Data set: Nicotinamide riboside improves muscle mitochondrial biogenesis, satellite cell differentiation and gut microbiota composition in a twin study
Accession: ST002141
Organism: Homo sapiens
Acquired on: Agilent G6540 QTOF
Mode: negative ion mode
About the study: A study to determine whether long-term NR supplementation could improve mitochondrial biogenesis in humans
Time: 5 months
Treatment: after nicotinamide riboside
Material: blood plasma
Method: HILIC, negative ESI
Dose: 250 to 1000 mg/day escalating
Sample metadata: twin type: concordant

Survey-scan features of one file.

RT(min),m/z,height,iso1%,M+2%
1.86,684.994,7.9e2,-,-
1.86,240.989,7.8e2,-,-
1.86,284.996,7.8e2,-,-
1.86,919.002,7.5e2,-,-
1.87,456.993,1.1e3,-,-
1.87,362.991,9.6e2,-,-
1.87,562.995,9.4e2,-,-
1.87,799.001,8.4e2,-,-
1.87,519.001,8.3e2,-,-
1.87,670.997,8.2e2,-,-
1.87,486.997,8.1e2,-,-
1.87,702.997,8.1e2,-,-
1.87,688.999,8.1e2,-,-
1.87,773.006,7.8e2,-,-
1.88,480.309,9.9e2,-,-
1.88,450.993,9.4e2,-,-
1.88,368.988,9.2e2,-,-
1.88,500.999,9.1e2,-,-
1.88,619.000,8.8e2,-,-
1.88,542.996,8.6e2,-,-
1.88,348.992,8.5e2,-,-
1.88,652.993,8.1e2,-,-
1.88,693.006,7.9e2,58,-
1.88,320.999,7.4e2,-,-
1.89,422.997,1.1e3,-,-
1.89,821.005,9.6e2,-,-
1.90,522.998,1.1e3,-,-
1.90,280.987,9.7e2,-,-
1.90,302.988,9.3e2,-,-
1.90,464.994,9.3e2,-,-
1.90,334.992,8.7e2,-,-
1.90,497.002,8.5e2,-,-
1.90,701.004,8.4e2,-,-
1.90,611.003,8.2e2,-,-
1.90,373.000,8.1e2,-,-
1.90,617.003,7.7e2,-,-
1.91,394.986,9.8e2,-,-
1.91,505.002,9.2e2,-,-
1.91,388.997,8.6e2,-,-
1.91,763.001,8.3e2,-,-
1.91,402.994,7.9e2,-,-
1.91,662.995,7.8e2,-,-
1.91,444.988,7.7e2,-,-
1.91,462.989,7.5e2,-,-
1.92,664.998,8.9e2,-,-
1.92,636.999,8.3e2,-,-
1.92,292.988,7.6e2,-,-
1.93,508.995,9.1e2,-,-
1.93,398.994,8.8e2,-,-
1.93,382.998,8.5e2,-,-
1.93,386.990,8.2e2,-,-
1.93,723.003,7.9e2,-,-
1.93,761.001,7.6e2,-,-
1.94,415.000,9.6e2,-,-
1.94,661.007,8.4e2,-,-
1.94,511.004,8.4e2,-,-
1.94,346.992,8.3e2,-,-
1.94,659.004,7.9e2,-,-
1.94,640.990,7.8e2,-,-
1.95,482.992,9.1e2,-,-
1.95,444.989,8.6e2,-,-
1.95,626.996,7.8e2,-,-
1.96,573.001,1.0e3,-,-
1.96,518.991,8.8e2,-,-
1.96,571.002,8.7e2,-,-
1.96,675.002,8.6e2,-,-
1.96,529.003,8.3e2,-,-
1.97,582.999,1.1e3,-,-
1.97,298.998,9.8e2,-,-
1.97,576.997,8.6e2,-,-
1.97,506.994,8.5e2,-,-
1.97,384.991,8.5e2,-,-
1.97,595.002,8.5e2,-,-
1.97,699.008,8.4e2,-,-
1.97,560.999,8.1e2,-,-
1.97,651.000,7.9e2,-,-
1.97,682.993,7.9e2,-,-
1.99,525.000,1.0e3,-,-
1.99,631.000,9.2e2,-,-
1.99,486.998,8.2e2,-,-
2.00,226.994,9.9e2,-,-
2.00,588.997,9.0e2,-,-
2.00,508.989,8.8e2,-,-
2.00,514.997,8.5e2,-,-
2.00,612.999,8.4e2,-,-
2.00,394.994,8.3e2,-,-
2.00,579.000,7.8e2,-,-
2.00,330.983,7.7e2,-,-
2.01,318.989,9.7e2,-,-
2.01,346.996,9.3e2,-,-
2.01,580.993,9.0e2,-,-
2.01,498.992,8.8e2,-,-
2.01,442.990,8.3e2,-,-
2.01,734.995,8.0e2,-,-
2.01,686.994,7.7e2,-,-
2.02,434.996,1.1e3,-,-
2.02,629.001,9.1e2,-,-
2.02,412.996,8.9e2,-,-
2.02,668.999,8.5e2,-,-
2.02,330.991,8.4e2,-,-
2.02,462.998,8.2e2,-,-
2.02,316.984,8.0e2,-,-
2.02,403.005,7.6e2,-,-
2.03,452.279,1.2e3,-,-
2.03,470.994,8.8e2,-,-
2.03,615.000,8.4e2,-,-
2.03,600.998,8.4e2,-,-
2.03,688.999,8.0e2,-,-
2.04,548.999,9.4e2,-,-
2.04,731.004,9.1e2,-,-
2.04,322.997,8.9e2,-,-
2.04,340.999,8.3e2,-,-
2.04,510.997,8.1e2,-,-
2.04,809.006,7.5e2,-,-
2.04,364.992,7.4e2,-,-
2.05,302.990,9.2e2,-,-
2.05,721.001,8.5e2,-,-
2.05,711.011,8.1e2,-,-
2.06,789.004,7.7e2,-,-
2.07,259.001,1.1e3,-,-
2.07,584.997,1.0e3,-,-
2.07,571.002,9.2e2,-,-
2.07,625.000,8.8e2,-,-
2.07,354.990,8.7e2,-,-
2.07,307.000,8.7e2,-,-
2.07,446.998,8.5e2,-,-
2.07,448.998,8.1e2,-,-
2.07,256.991,7.8e2,-,-
2.08,318.986,1.1e3,-,-
2.08,360.994,8.7e2,-,-
2.08,352.993,7.7e2,-,-
2.09,344.986,9.9e2,-,-
2.09,368.994,9.1e2,-,-
2.09,490.990,8.9e2,-,-
2.09,640.999,8.7e2,-,-
2.09,805.002,8.2e2,-,-
2.09,698.999,8.1e2,-,-
2.09,661.001,8.0e2,-,-
2.09,646.997,7.7e2,-,-
2.09,280.983,7.5e2,-,-
2.10,568.993,1.0e3,-,-
2.10,467.001,1.0e3,-,-
2.10,528.996,8.6e2,-,-
2.10,538.993,8.1e2,-,-
2.11,563.002,9.6e2,-,-
2.11,334.993,8.9e2,-,-
2.11,1033.991,8.4e2,70,-
2.11,635.000,8.2e2,-,-
2.11,793.006,7.8e2,-,-
2.11,717.003,7.7e2,-,-
2.12,493.000,9.3e2,-,-
2.12,612.989,8.8e2,-,-
2.12,474.995,8.7e2,-,-
2.12,402.989,8.5e2,-,-
2.12,346.991,8.4e2,-,-
2.12,722.993,8.3e2,-,-
2.12,647.008,8.3e2,-,-
2.12,442.995,8.0e2,-,-
2.12,749.000,7.5e2,-,-
2.13,532.995,9.8e2,-,-
2.13,366.995,7.9e2,-,-
2.13,817.005,7.6e2,-,-
2.13,410.990,7.5e2,-,-
2.14,536.994,8.9e2,-,-
2.14,592.999,8.6e2,-,-
2.14,622.996,8.5e2,-,-
2.14,322.992,8.1e2,-,-
2.15,336.991,1.2e3,-,-
2.15,547.000,1.1e3,-,-
2.15,596.994,9.5e2,-,-
2.15,384.995,9.3e2,-,-
2.15,306.995,8.9e2,-,-
2.15,614.991,8.8e2,-,-
2.15,494.992,8.5e2,-,-
2.15,579.002,8.4e2,-,-
2.15,735.005,8.0e2,-,-
2.15,685.005,7.9e2,-,-
2.15,510.992,7.8e2,-,-
2.15,644.999,7.8e2,-,-
2.15,859.001,7.7e2,-,-
2.15,418.989,7.6e2,-,-
2.16,405.000,9.5e2,-,-
2.16,719.004,9.0e2,-,-
2.16,394.988,8.6e2,-,-
2.16,598.997,8.5e2,-,-
2.16,677.001,8.3e2,-,-
2.16,402.998,8.2e2,-,-
2.16,712.996,8.1e2,-,-
2.16,478.997,8.0e2,-,-
2.16,454.998,8.0e2,-,-
2.16,378.998,7.8e2,-,-
2.17,594.997,1.1e3,-,-
2.17,480.995,1.1e3,-,-
2.17,697.012,9.4e2,-,-
2.17,777.007,8.8e2,-,-
2.17,535.000,8.2e2,-,-
2.17,737.000,8.1e2,-,-
2.17,665.001,8.0e2,-,-
2.17,522.993,8.0e2,-,-
2.18,434.994,8.5e2,-,-
